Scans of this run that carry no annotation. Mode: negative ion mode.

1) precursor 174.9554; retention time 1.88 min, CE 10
86.9768(100) 104.2168(57) 107.9920(57)

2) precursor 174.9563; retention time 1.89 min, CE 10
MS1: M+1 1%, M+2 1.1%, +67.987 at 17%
58.4148(100) 78.4963(58) 145.3557(53) 127.2431(52) 131.3532(52) 174.9545(52) 60.9692(38) 56.4102(31) 55.3007(30) 75.3123(27)

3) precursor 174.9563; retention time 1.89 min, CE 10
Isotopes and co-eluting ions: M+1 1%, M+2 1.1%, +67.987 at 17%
86.9774(100) 129.9360(86) 130.9651(83)

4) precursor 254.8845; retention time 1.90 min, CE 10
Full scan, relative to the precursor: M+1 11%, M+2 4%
191.9322(100) 58.0437(68) 73.0642(46) 179.8557(46) 55.0602(36) 211.9426(30) 52.0600(22)

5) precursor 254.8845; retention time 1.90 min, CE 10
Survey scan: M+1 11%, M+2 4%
163.9660(100) 142.9426(84) 138.9074(75) 254.8820(59)

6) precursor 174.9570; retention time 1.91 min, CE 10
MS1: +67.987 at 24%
130.9651(100) 165.1767(71) 164.8207(30)

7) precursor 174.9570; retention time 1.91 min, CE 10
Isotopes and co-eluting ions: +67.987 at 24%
86.9732(100)

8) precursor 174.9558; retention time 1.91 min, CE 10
132.9741(100) 125.0751(72) 117.1563(46) 127.0826(34)

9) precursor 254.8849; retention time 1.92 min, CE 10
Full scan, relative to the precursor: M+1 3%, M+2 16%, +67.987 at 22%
143.9379(100) 218.8658(60) 101.9557(55) 132.9109(44) 184.9746(44) 102.9464(34)

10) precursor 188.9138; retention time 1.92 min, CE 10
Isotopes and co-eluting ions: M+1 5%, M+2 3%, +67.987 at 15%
102.9331(100) 72.9393(57) 100.9305(55) 146.8977(52)

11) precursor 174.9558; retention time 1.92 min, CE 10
130.9658(100) 174.9557(70)

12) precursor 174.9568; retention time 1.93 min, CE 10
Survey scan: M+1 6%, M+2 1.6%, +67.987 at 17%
120.5246(100) 53.6155(76) 57.7891(66) 72.1134(29) 146.9594(17)

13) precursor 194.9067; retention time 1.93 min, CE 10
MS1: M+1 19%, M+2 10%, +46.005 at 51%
150.9163(100) 149.9085(65) 116.1582(37)

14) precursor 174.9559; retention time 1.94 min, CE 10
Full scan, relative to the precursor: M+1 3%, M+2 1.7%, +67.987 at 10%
72.3624(100) 98.9865(74) 130.9671(42) 90.9987(29) 56.4181(28)

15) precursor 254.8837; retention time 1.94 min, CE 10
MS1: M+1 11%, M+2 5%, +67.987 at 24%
254.8823(100) 167.9226(77) 149.9058(33)

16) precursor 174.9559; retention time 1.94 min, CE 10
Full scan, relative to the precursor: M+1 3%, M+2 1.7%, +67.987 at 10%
86.9750(100) 133.9667(81)

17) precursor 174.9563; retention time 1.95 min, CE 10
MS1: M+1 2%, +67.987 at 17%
71.3645(100) 110.3914(77) 156.2007(50) 89.8890(40) 153.8001(38)

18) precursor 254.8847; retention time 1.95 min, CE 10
208.8652(100) 94.9271(83) 160.9159(75) 59.4237(33)

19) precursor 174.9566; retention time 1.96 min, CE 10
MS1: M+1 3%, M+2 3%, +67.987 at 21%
59.2419(100) 59.6640(85) 51.3283(83) 158.7176(76) 63.3876(74) 77.9232(67) 59.4785(38) 127.7430(38) 76.4964(34) 172.5728(29)

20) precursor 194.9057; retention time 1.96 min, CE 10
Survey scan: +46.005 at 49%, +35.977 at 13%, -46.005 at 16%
116.9303(100) 76.9675(26)

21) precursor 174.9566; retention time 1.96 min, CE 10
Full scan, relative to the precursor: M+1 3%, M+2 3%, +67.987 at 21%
84.9586(100) 116.9256(58) 87.6513(37) 86.9747(36)

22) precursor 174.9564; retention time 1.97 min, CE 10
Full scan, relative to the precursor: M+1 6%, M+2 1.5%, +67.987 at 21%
134.8111(100) 146.9608(67) 53.2313(58) 94.5847(36) 86.2496(34) 115.6817(34) 54.1514(30) 137.2460(19) 123.1179(18)

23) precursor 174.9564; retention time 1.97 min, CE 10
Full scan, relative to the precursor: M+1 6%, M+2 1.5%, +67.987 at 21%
88.0675(100) 155.9140(80) 101.5197(25) 148.9606(21)

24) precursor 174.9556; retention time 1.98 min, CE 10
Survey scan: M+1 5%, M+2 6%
101.9552(100) 149.6267(95) 90.7138(69) 146.9592(67) 78.3216(61) 63.3191(59) 56.4420(48) 52.6665(46)

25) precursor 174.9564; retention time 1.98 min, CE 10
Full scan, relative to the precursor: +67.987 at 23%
98.9101(100) 102.9672(63) 118.9634(52) 146.0698(38) 102.9707(35)

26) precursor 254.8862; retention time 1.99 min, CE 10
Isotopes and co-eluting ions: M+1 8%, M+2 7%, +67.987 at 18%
155.9079(100) 115.9167(88) 131.8944(64) 61.9065(60) 154.9023(60) 131.9175(57)

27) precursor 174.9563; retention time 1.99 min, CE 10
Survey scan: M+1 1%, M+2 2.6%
134.9216(100) 53.5766(99) 93.6551(67) 130.9651(25) 62.0787(19)

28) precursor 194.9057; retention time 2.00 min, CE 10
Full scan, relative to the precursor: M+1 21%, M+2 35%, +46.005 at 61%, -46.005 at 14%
132.9051(100)

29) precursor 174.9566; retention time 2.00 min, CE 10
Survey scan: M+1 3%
166.8726(100) 88.2393(93) 85.6732(90) 156.9167(66)

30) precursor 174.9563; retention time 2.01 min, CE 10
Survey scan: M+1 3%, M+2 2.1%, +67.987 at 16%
171.2594(100) 107.6186(75) 163.2837(38) 146.9598(31) 93.3149(27) 106.0007(25)

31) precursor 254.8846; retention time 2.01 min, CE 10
132.1514(100) 182.9006(40) 196.8679(40) 58.6487(27)

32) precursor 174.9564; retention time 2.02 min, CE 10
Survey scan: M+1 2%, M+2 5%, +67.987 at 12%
158.9053(100) 152.4093(38) 134.4351(35) 85.8174(29) 89.5841(29)

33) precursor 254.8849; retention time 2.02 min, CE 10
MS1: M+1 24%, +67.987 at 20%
159.9123(100) 144.9274(91) 154.9111(62)

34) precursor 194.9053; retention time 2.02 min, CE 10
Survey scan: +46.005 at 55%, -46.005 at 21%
152.8955(100) 132.9042(67) 148.9008(63)

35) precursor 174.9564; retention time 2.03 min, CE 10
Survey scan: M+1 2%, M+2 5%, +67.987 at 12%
102.9707(100) 130.9666(57) 159.8946(40)

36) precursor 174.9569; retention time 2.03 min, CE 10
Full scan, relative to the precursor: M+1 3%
130.9657(100) 97.9298(60) 104.0763(57) 64.0635(51)

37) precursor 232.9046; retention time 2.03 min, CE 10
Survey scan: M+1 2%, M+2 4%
162.9014(100) 88.9339(62) 190.8508(36) 168.8661(19)

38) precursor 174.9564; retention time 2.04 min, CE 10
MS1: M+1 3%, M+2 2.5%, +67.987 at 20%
54.9646(100) 106.9355(67) 163.1916(27) 109.9436(21)

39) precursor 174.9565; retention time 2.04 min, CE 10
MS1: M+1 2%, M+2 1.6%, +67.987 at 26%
146.9642(100) 112.0558(52) 135.8226(39) 134.9868(28) 123.8398(26)

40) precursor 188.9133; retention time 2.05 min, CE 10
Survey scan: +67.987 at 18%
104.9205(100) 100.9343(38)

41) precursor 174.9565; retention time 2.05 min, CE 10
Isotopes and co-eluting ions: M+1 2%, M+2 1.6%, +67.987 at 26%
174.9569(100) 148.8668(46)

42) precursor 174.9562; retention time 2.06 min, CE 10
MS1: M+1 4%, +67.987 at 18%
110.1778(100) 86.6832(49) 77.4838(35) 134.9654(26)

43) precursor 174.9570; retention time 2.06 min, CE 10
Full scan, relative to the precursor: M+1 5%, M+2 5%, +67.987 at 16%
149.1880(100) 130.9651(41) 160.8653(41) 174.9583(39) 102.9697(19)

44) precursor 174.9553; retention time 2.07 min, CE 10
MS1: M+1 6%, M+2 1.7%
147.9668(100) 130.9701(86) 156.7345(84) 130.9651(79) 70.3781(63) 59.5877(48)

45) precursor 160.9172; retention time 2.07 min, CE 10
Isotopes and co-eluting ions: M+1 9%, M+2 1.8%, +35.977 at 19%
78.9555(100)

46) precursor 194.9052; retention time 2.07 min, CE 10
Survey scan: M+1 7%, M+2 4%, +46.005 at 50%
84.0220(100)

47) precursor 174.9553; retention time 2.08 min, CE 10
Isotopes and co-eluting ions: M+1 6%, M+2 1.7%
130.9647(100) 130.9727(40) 91.0003(36) 134.8937(19) 86.9765(17)

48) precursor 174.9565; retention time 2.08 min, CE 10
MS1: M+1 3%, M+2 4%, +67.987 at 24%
113.1517(100) 146.9571(55) 158.9028(42) 130.9655(29) 116.9318(26) 148.8611(24)

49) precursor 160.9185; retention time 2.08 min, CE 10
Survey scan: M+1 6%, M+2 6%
99.9257(100) 146.2123(52)

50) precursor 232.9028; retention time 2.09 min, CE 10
190.8521(100) 101.9399(55) 200.8975(55) 187.9655(48) 92.0444(43) 141.0152(41) 131.8950(36) 117.9312(32) 160.8917(32)

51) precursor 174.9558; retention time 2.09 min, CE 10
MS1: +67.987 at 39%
96.9392(100) 89.9149(77) 98.9698(74) 102.9715(70) 129.8786(51) 174.9541(34)

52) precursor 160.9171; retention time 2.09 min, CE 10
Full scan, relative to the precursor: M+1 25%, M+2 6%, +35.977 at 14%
143.9010(100)

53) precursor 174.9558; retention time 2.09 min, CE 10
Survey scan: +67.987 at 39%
130.9668(100)

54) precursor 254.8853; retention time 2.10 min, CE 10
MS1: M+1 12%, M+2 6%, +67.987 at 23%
146.9386(100) 156.9003(79) 240.8224(63) 186.9302(58) 156.8921(35) 162.1600(33)

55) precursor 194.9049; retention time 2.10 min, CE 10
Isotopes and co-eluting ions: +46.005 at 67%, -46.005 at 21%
150.9178(100) 150.9112(85)

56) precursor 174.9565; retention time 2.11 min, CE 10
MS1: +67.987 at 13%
146.9597(100) 144.7517(61) 98.5104(49) 159.4783(37) 86.9755(33) 93.0438(28) 106.3611(28)

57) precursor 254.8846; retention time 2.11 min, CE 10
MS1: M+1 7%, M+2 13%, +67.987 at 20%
144.9274(100) 116.9289(35)

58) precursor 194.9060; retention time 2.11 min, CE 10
152.8949(100)

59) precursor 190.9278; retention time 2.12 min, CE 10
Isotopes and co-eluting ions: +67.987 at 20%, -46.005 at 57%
176.8955(100) 106.9285(90) 102.9697(45)

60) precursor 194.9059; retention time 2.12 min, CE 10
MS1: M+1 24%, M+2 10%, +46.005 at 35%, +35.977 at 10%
150.9180(100) 147.6712(27)

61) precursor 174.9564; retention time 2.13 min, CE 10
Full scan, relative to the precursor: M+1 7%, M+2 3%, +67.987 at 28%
128.7729(100) 65.3412(54) 84.0862(51) 136.2126(36) 130.9645(30) 106.1353(28) 90.3632(17)

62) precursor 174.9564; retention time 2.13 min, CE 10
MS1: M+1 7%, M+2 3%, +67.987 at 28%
130.9670(100) 87.7782(11)

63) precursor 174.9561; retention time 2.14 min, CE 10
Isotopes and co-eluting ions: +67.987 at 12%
146.9626(100) 113.7052(98) 122.9655(90) 150.8642(75) 159.6090(45)

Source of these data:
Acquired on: Waters SYNAPT G2-S
